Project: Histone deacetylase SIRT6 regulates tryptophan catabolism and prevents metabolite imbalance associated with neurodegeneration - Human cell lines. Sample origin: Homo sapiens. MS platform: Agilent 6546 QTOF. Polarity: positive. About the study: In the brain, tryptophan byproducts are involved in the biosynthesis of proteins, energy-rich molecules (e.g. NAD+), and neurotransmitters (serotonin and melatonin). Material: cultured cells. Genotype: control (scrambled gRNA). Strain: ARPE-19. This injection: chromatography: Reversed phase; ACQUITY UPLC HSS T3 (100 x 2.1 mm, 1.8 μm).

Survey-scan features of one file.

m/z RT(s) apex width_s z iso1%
203.232 68 3.9e4 15 - -
85.089 69 3.6e4 14 - -
93.602 70 1.1e5 14 - -
263.244 70 4.7e4 5 - -
102.617 70 3.2e4 9 - -
194.762 70 2.6e4 6 3 25
86.594 70 2.5e4 11 - -
58.065 70 2.4e4 14 - -
685.281 70 1.9e4 6 - -
176.092 70 1.8e4 8 - -
94.103 70 1.4e4 6 - -
109.597 72 8.1e4 11 - -
112.112 72 4.6e4 14 - -
172.181 72 2.8e4 11 - -
101.084 72 1.4e4 10 - -
291.640 73 7.1e4 13 2 31
335.461 73 2.8e4 10 - -
355.974 73 2.6e4 9 2 42
79.586 73 2.1e4 11 - -
332.972 73 1.5e4 8 - -
182.033 73 1.4e4 8 - -
255.939 74 1.3e5 8 1 21
151.950 74 1.2e5 8 - -
93.504 74 7.4e4 8 - -
141.006 74 6.0e4 10 1 19
94.502 74 4.7e4 8 - -
72.990 74 4.1e4 8 - -
339.086 74 4.0e4 6 - -
354.129 74 3.7e4 8 2 47
95.502 74 3.4e4 8 - -
183.987 74 3.1e4 9 - -
337.089 74 2.9e4 6 - -
97.969 74 2.8e4 8 - -
139.963 74 2.4e4 8 - -
341.084 74 2.2e4 6 - -
244.055 74 2.1e4 5 - -
301.113 74 2.0e4 8 - -
74.988 74 2.0e4 8 - -
246.052 74 1.9e4 5 - -
244.947 74 1.8e4 8 - -
303.110 74 1.8e4 8 - -
377.131 74 1.5e4 8 - -
140.962 74 1.4e4 6 - -
66.019 76 1.3e5 9 - -
82.537 76 1.2e5 9 - -
156.014 76 1.1e5 9 1 17
153.948 76 9.0e4 8 - -
263.933 76 9.0e4 6 1 21
194.975 76 9.0e4 8 - -
182.962 76 6.1e4 8 - -
131.023 76 5.3e4 8 - -
304.959 76 5.3e4 6 1 24
51.985 76 5.0e4 9 - -
83.517 76 5.0e4 9 - -
241.999 76 4.7e4 8 - -
50.988 76 4.7e4 9 - -
267.929 76 4.6e4 6 1 18
67.021 76 4.5e4 9 - -
296.965 76 3.9e4 6 1 26
129.980 76 3.7e4 9 - -
114.988 76 3.2e4 9 - -
83.037 76 3.1e4 9 - -
170.041 76 2.8e4 9 - -
308.955 76 2.6e4 6 - -
83.536 76 2.3e4 8 - -
96.011 76 2.2e4 9 - -
115.983 76 1.9e4 6 - -
79.991 76 1.9e4 10 - -
146.497 76 1.8e4 8 - -
271.916 76 1.8e4 8 - -
170.047 76 1.7e4 8 - -
301.648 76 1.7e4 11 - -
116.982 76 1.7e4 6 - -
132.998 76 1.6e4 8 - -
280.979 76 1.6e4 6 - -
183.963 76 1.6e4 8 - -
54.519 76 1.6e4 6 - -
243.997 76 1.6e4 8 - -
98.034 76 1.6e4 8 - -
279.910 76 1.5e4 6 - -
111.508 76 1.4e4 8 - -
128.019 77 1.4e5 9 1 18
82.022 77 1.4e5 9 - -
77.994 77 1.3e5 9 - -
103.123 77 1.3e5 8 - -
102.034 77 9.1e4 9 - -
110.509 77 7.5e4 8 - -
169.046 77 7.3e4 9 - -
62.024 77 7.3e4 9 - -
131.521 77 4.8e4 8 - -
82.014 77 4.7e4 9 - -
200.076 77 3.9e4 5 - -
251.160 77 3.8e4 8 1 28
138.511 77 3.7e4 8 - -
399.144 77 3.4e4 5 - -
149.597 77 3.4e4 9 - -
298.097 77 3.2e4 5 - -
70.980 77 3.2e4 9 - -
89.107 77 2.9e4 9 - -
93.012 77 2.9e4 9 - -
94.591 77 2.9e4 9 - -
61.509 77 2.4e4 9 - -
95.545 77 2.3e4 9 - -
325.627 77 2.2e4 9 2 47
91.014 77 2.0e4 8 - -
138.108 77 1.9e4 10 - -
143.997 77 1.9e4 9 - -
201.652 77 1.8e4 8 - -
115.123 77 1.7e4 8 - -
243.000 77 1.7e4 8 - -
184.960 77 1.6e4 9 - -
97.484 77 1.6e4 6 - -
171.043 77 1.6e4 8 - -
90.526 77 1.4e4 9 - -
118.498 77 1.4e4 6 - -
198.087 78 7.8e4 6 - -
117.997 78 7.8e4 8 - -
109.579 78 6.8e4 6 - -
161.128 78 6.1e4 6 - -
132.077 78 5.3e4 9 - -
198.940 78 4.2e4 8 1 19
117.594 78 3.5e4 9 - -
123.594 78 3.0e4 5 - -
338.970 78 2.9e4 8 - -
69.983 78 2.8e4 8 - -
171.006 78 2.6e4 8 - -
82.039 78 2.5e4 9 - -
192.062 78 2.5e4 9 - -
218.150 78 2.2e4 5 - -
117.576 78 2.2e4 5 - -
234.181 78 2.0e4 9 - -
254.986 78 2.0e4 9 - -
78.994 78 2.0e4 6 - -
269.012 78 1.9e4 8 - -
204.134 78 1.8e4 5 - -
281.978 78 1.8e4 8 - -
68.016 78 1.5e4 9 - -
82.519 78 1.5e4 8 - -
337.969 79 5.6e4 8 - -
325.160 79 5.0e4 5 - -
51.057 79 4.9e4 5 - -
133.097 79 4.6e4 5 - -
309.974 79 4.5e4 8 - -
268.948 79 4.1e4 8 - -
280.993 79 4.0e4 8 - -
130.086 79 3.9e4 6 - -
423.954 79 3.8e4 8 - -
425.953 79 2.6e4 8 1 37
382.928 79 2.6e4 8 - -
310.975 79 2.5e4 8 - -
339.968 79 2.4e4 8 - -
311.972 79 2.2e4 8 1 33
270.946 79 2.1e4 8 - -
424.955 79 2.0e4 8 - -
269.949 79 1.9e4 8 - -
384.926 79 1.7e4 6 - -
312.920 79 1.6e4 6 - -
281.480 79 1.6e4 8 - -
383.929 79 1.4e4 6 - -
152.947 81 6.9e4 5 - -
160.181 81 5.5e4 14 - -
266.928 81 4.0e4 4 - -
364.930 81 1.7e4 8 - -
105.042 82 1.4e5 8 - -
544.894 82 1.3e5 4 1 22
612.881 82 1.2e5 4 1 25
140.068 82 1.1e5 6 - -
680.868 82 1.1e5 4 1 28
129.139 82 1.0e5 18 1 10
748.856 82 9.1e4 4 1 28
816.843 82 7.0e4 4 - -
884.830 82 6.1e4 4 1 30
288.921 82 6.0e4 4 - -
249.096 82 5.2e4 5 - -
65.013 82 4.7e4 6 - -
952.817 82 4.2e4 4 - -
169.095 82 4.0e4 8 - -
308.218 82 4.0e4 15 - -
279.229 82 3.8e4 8 - -
356.908 82 3.8e4 4 - -
298.187 82 3.5e4 10 - -
424.895 82 3.2e4 4 - -
136.970 82 3.2e4 5 - -
307.260 82 2.5e4 8 - -
610.882 82 2.5e4 4 - -
492.882 82 2.2e4 4 - -
818.841 82 2.1e4 4 - -
628.857 82 1.7e4 4 - -
560.870 82 1.7e4 5 - -
704.867 82 1.6e4 4 - -
365.275 82 1.5e4 5 - -
65.025 82 1.4e4 6 - -
406.949 83 1.3e5 5 - -
566.888 83 1.1e5 6 - -
496.918 83 1.1e5 5 - -
564.904 83 1.1e5 5 - -
474.935 83 1.1e5 4 - -
634.875 83 9.9e4 6 1 13
702.863 83 9.2e4 6 - -
632.891 83 8.9e4 5 - -
